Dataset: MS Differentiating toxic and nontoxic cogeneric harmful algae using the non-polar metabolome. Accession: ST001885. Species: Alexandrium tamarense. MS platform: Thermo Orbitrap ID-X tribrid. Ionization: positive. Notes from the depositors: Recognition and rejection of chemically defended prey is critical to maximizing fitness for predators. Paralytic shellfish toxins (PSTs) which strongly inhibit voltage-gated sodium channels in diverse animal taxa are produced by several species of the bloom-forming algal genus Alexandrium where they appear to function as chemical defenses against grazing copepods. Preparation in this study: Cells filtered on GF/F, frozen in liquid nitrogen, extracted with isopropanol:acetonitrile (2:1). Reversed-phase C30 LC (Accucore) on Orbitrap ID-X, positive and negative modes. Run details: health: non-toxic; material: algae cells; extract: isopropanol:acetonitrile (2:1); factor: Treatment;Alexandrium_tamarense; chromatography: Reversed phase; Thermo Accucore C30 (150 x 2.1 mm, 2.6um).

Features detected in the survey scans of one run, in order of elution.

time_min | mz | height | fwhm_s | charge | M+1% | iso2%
8.26 | 1783.479 | 8.8e5 | 4 | - | - | -
8.26 | 973.805 | 7.0e5 | 4 | - | - | -
8.26 | 1032.896 | 4.5e5 | 2 | - | - | -
8.26 | 1701.491 | 3.9e6 | 4 | 1 | 145 | 81
8.26 | 902.817 | 1.9e6 | 6 | - | - | -
8.26 | 1756.462 | 1.6e6 | 4 | 1 | 110 | 76
8.26 | 978.849 | 1.1e6 | 6 | 1 | 88 | -
8.26 | 1680.431 | 1.0e6 | 6 | 1 | 161 | -
8.26 | 1706.447 | 7.6e5 | 5 | 1 | 100 | -
8.26 | 889.806 | 5.8e5 | 5 | - | - | -
8.26 | 577.519 | 5.5e5 | 5 | - | - | -
8.26 | 901.787 | 5.5e5 | 6 | - | - | -
8.26 | 910.787 | 4.7e5 | 8 | - | - | -
8.27 | 1731.450 | 2.7e6 | 5 | 1 | 70 | 26
8.27 | 1827.537 | 2.4e6 | 4 | 1 | 147 | 107
8.27 | 969.858 | 1.9e6 | 5 | - | - | -
8.27 | 551.503 | 1.5e6 | 5 | 1 | 38 | -
8.27 | 573.488 | 1.1e6 | 4 | 1 | 40 | -
8.27 | 887.781 | 6.6e5 | 4 | 1 | 62 | -
8.28 | 950.817 | 3.1e6 | 7 | 1 | 66 | 27
8.28 | 871.758 | 2.0e6 | 4 | - | - | -
8.28 | 856.775 | 6.8e5 | 6 | - | - | -
8.28 | 937.796 | 6.3e5 | 4 | - | - | -
8.28 | 1850.711 | 4.9e5 | 6 | - | - | -
8.29 | 173.449 | 1.6e6 | 3 | - | - | -
8.29 | 1730.446 | 1.4e6 | 6 | - | - | -
8.29 | 1682.437 | 9.7e5 | 5 | - | - | -
8.29 | 1009.889 | 5.8e5 | 6 | - | - | -
8.30 | 874.786 | 2.9e6 | 3 | - | - | -
8.30 | 1780.462 | 1.3e6 | 4 | 1 | 116 | 106
8.30 | 903.820 | 1.3e6 | 6 | - | - | -
8.30 | 1735.518 | 1.1e6 | 4 | - | - | -
8.30 | 938.817 | 1.0e6 | 6 | 1 | 55 | -
8.30 | 1806.477 | 1.0e6 | 5 | 1 | 122 | 83
8.30 | 1734.518 | 6.6e5 | 4 | - | - | -
8.30 | 911.789 | 6.2e5 | 6 | - | - | -
8.30 | 782.724 | 6.0e5 | 10 | - | - | -
8.30 | 623.504 | 4.6e5 | 6 | - | - | -
8.30 | 970.861 | 4.0e5 | 3 | - | - | -
8.31 | 1736.518 | 2.0e6 | 3 | 1 | 68 | 48
8.31 | 952.833 | 1.8e6 | 4 | 1 | 83 | -
8.31 | 1050.849 | 1.2e6 | 2 | 1 | 51 | -
8.31 | 173.448 | 9.9e5 | 7 | - | - | -
8.31 | 888.802 | 6.4e5 | 7 | - | - | -
8.32 | 870.755 | 2.9e6 | 5 | - | - | -
8.32 | 1190.932 | 1.5e6 | 10 | - | - | -
8.32 | 1216.948 | 1.0e6 | 9 | 1 | 77 | -
8.32 | 808.739 | 9.6e5 | 7 | 1 | 53 | -
8.32 | 917.700 | 8.6e5 | 3 | 1 | 54 | -
8.32 | 969.713 | 5.2e5 | 3 | 1 | 87 | -
8.32 | 958.823 | 4.2e5 | 3 | - | - | -
8.32 | 867.684 | 4.2e5 | 4 | - | - | -
8.33 | 1152.895 | 2.9e6 | 4 | 1 | 72 | 41
8.33 | 1142.927 | 6.9e5 | 6 | - | - | -
8.33 | 908.806 | 6.7e5 | 4 | - | - | -
8.33 | 1000.832 | 6.3e5 | 3 | - | - | -
8.34 | 834.755 | 1.2e6 | 6 | 1 | 55 | 18
8.34 | 279.159 | 6.4e5 | 31 | - | - | -
8.34 | 436.342 | 6.4e5 | 11 | - | - | -
8.34 | 1943.579 | 4.7e5 | 3 | 1 | 39 | 33
8.34 | 1896.516 | 4.6e5 | 4 | 1 | 136 | 107
8.35 | 1868.504 | 2.0e6 | 4 | - | - | -
8.36 | 1869.505 | 3.8e6 | 4 | 1 | 120 | 109
8.36 | 1192.948 | 1.7e6 | 8 | 1 | 87 | 38
8.36 | 979.773 | 1.1e6 | 4 | 1 | 53 | 22
8.36 | 1058.911 | 5.9e5 | 4 | 1 | 61 | 27
8.37 | 953.757 | 3.1e6 | 4 | 1 | 57 | 18
8.37 | 1018.880 | 2.0e6 | 4 | 1 | 66 | 20
8.37 | 998.817 | 1.6e6 | 3 | 1 | 65 | -
8.37 | 1142.932 | 1.5e6 | 5 | 1 | 71 | 26
8.37 | 1032.896 | 1.5e6 | 4 | 1 | 66 | 29
8.37 | 1044.896 | 6.6e5 | 4 | 1 | 64 | 27
8.37 | 1168.947 | 6.4e5 | 6 | - | - | -
8.37 | 1197.903 | 5.6e5 | 6 | 1 | 78 | 26
8.37 | 1242.964 | 5.0e5 | 9 | 1 | 100 | -
8.37 | 1147.887 | 4.9e5 | 4 | 1 | 75 | -
8.37 | 714.643 | 4.3e5 | 4 | 1 | 66 | -
8.37 | 1118.931 | 4.1e5 | 3 | - | - | -
8.37 | 413.266 | 1.2e6 | 7 | 1 | 24 | -
8.39 | 301.141 | 4.8e5 | 6 | - | - | -
8.40 | 956.807 | 3.9e5 | 4 | 1 | 68 | -
8.41 | 929.757 | 1.5e6 | 3 | 1 | 64 | 24
8.41 | 1005.788 | 1.1e6 | 3 | 1 | 55 | 29
8.41 | 994.880 | 1.0e6 | 4 | 1 | 71 | 30
8.41 | 982.880 | 8.4e5 | 3 | 1 | 62 | 21
8.41 | 1126.880 | 7.8e5 | 4 | 1 | 83 | 36
8.41 | 1095.857 | 7.6e5 | 6 | 1 | 73 | 26
8.41 | 1008.895 | 6.7e5 | 4 | 1 | 89 | 25
8.41 | 732.600 | 5.9e5 | 4 | 1 | 51 | -
8.41 | 1070.911 | 5.3e5 | 3 | 1 | 74 | 38
8.41 | 1084.927 | 4.4e5 | 3 | 1 | 79 | 29
8.42 | 877.726 | 1.4e6 | 3 | 1 | 64 | -
8.42 | 903.741 | 1.3e6 | 4 | 1 | 59 | 20
8.42 | 942.849 | 1.2e6 | 4 | - | - | -
8.42 | 968.864 | 1.0e6 | 3 | 1 | 65 | 21
8.42 | 1114.901 | 9.3e5 | 17 | 1 | 83 | -
8.42 | 956.864 | 8.9e5 | 4 | 1 | 61 | -
8.46 | 876.802 | 1.2e6 | 4 | - | - | -
8.46 | 860.770 | 1.1e6 | 7 | 1 | 56 | -
8.46 | 843.684 | 6.8e5 | 6 | 1 | 59 | -
